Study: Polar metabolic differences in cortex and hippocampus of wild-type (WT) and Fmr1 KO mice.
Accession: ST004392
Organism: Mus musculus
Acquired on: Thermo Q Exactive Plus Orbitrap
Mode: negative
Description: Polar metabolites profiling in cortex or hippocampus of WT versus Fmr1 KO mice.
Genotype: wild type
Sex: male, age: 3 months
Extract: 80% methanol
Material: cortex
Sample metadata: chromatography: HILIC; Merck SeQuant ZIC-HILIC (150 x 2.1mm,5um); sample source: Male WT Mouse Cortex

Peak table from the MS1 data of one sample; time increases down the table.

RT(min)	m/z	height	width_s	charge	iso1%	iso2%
1.78	169.122	8.5e4	16	-	-	-
1.78	822.584	6.4e4	17	-	-	-
1.78	233.118	5.4e4	12	-	-	-
1.78	767.545	4.8e4	6	-	-	-
1.78	135.944	4.3e4	9	-	-	-
1.78	270.143	3.9e4	9	-	-	-
1.78	239.105	3.8e4	7	-	-	-
1.78	251.129	3.7e4	10	-	-	-
1.81	120.056	3.1e5	9	-	-	-
1.81	131.035	2.7e5	9	-	-	-
1.81	351.218	2.6e5	13	1	22	-
1.81	150.066	2.1e5	9	-	-	-
1.81	148.051	2.1e5	10	-	-	-
1.81	82.040	1.7e5	12	-	-	-
1.81	124.050	1.5e5	10	-	-	-
1.81	175.062	1.5e5	6	-	-	-
1.81	209.154	1.4e5	10	-	-	-
1.81	144.056	1.3e5	14	-	-	-
1.81	333.207	1.1e5	13	1	22	-
1.81	198.078	1.1e5	7	-	-	-
1.81	167.107	9.8e4	7	-	-	-
1.81	162.066	9.6e4	12	-	-	-
1.81	146.071	9.6e4	14	-	-	-
1.81	108.019	8.9e4	10	-	-	-
1.81	177.077	8.9e4	10	-	-	-
1.81	98.023	8.7e4	22	-	-	-
1.81	114.018	8.6e4	13	-	-	-
1.81	138.066	7.9e4	9	-	-	-
1.81	95.024	7.5e4	10	-	-	-
1.81	96.055	7.4e4	9	-	-	-
1.81	137.034	7.4e4	12	-	-	-
1.81	202.073	7.1e4	6	-	-	-
1.81	111.055	6.6e4	6	-	-	-
1.81	119.024	6.1e4	12	-	-	-
1.81	149.046	5.7e4	9	-	-	-
1.81	792.598	5.2e4	14	-	-	-
1.81	243.196	5.2e4	17	-	-	-
1.81	164.082	4.9e4	6	-	-	-
1.81	450.207	4.9e4	14	1	28	-
1.81	270.208	4.9e4	12	-	-	-
1.81	241.181	4.7e4	20	-	-	-
1.81	125.035	4.5e4	7	-	-	-
1.81	135.055	4.3e4	7	-	-	-
1.81	367.213	3.9e4	17	-	-	-
1.81	230.104	3.6e4	9	-	-	-
1.81	435.252	5.6e4	29	-	-	-
1.83	188.111	1.0e5	12	-	-	-
1.83	172.141	8.1e4	12	-	-	-
1.83	165.091	6.2e4	9	-	-	-
1.83	213.149	5.9e4	17	-	-	-
1.83	749.495	4.4e4	9	-	-	-
1.83	151.050	4.0e4	7	-	-	-
1.83	253.145	1.6e5	10	1	10	-
1.83	236.078	9.9e4	10	-	-	-
1.85	556.326	3.7e5	22	-	-	-
1.85	721.681	3.0e5	17	3	106	-
1.85	80.263	2.1e5	9	-	-	-
1.85	80.337	1.5e5	9	-	-	-
1.85	249.113	1.3e5	7	1	12	-
1.85	155.107	1.1e5	19	-	-	-
1.85	917.906	8.6e4	6	-	-	-
1.85	149.009	6.2e4	14	-	-	-
1.85	80.374	6.0e4	10	-	-	-
1.85	183.138	5.7e4	13	-	-	-
1.85	582.342	5.7e4	32	1	36	-
1.85	81.338	5.6e4	9	-	-	-
1.85	81.301	5.3e4	10	-	-	-
1.85	731.022	4.5e4	7	3	178	-
1.86	406.148	3.0e5	10	1	19	9
1.86	409.236	1.5e5	24	-	-	-
1.86	518.299	3.7e4	14	-	-	-
1.88	80.300	2.2e5	9	-	-	-
1.88	227.129	5.2e4	20	-	-	-
1.88	116.927	4.8e4	10	-	-	-
1.88	215.165	4.3e4	7	-	-	-
1.88	107.049	4.1e4	12	-	-	-
1.90	259.112	2.3e5	8	1	19	-
1.90	201.113	1.8e5	10	-	-	-
1.90	221.082	8.1e4	7	-	-	-
1.90	349.003	6.7e4	14	1	17	-
1.90	225.124	6.6e4	9	-	-	-
1.93	173.117	1.0e5	22	-	-	-
1.93	144.110	9.3e4	10	-	-	-
1.93	127.112	6.3e4	7	-	-	-
1.93	199.133	5.1e4	17	-	-	-
1.93	137.060	3.8e4	7	-	-	-
1.93	353.234	1.8e5	11	1	21	-
1.95	301.158	3.1e5	11	1	22	-
1.95	347.634	1.4e5	10	2	34	-
1.95	141.091	9.7e4	12	-	-	-
1.95	512.655	7.9e4	16	2	58	-
1.95	288.091	7.8e4	9	-	-	-
1.95	929.473	6.9e4	9	-	-	-
1.95	260.096	6.9e4	9	-	-	-
1.95	170.996	6.0e4	25	-	-	-
1.95	85.028	5.7e4	20	-	-	-
1.95	199.007	5.6e4	7	-	-	-
1.95	343.132	4.4e4	9	-	-	-
1.95	917.603	3.7e4	6	-	-	-
1.98	163.076	3.2e5	10	-	-	-
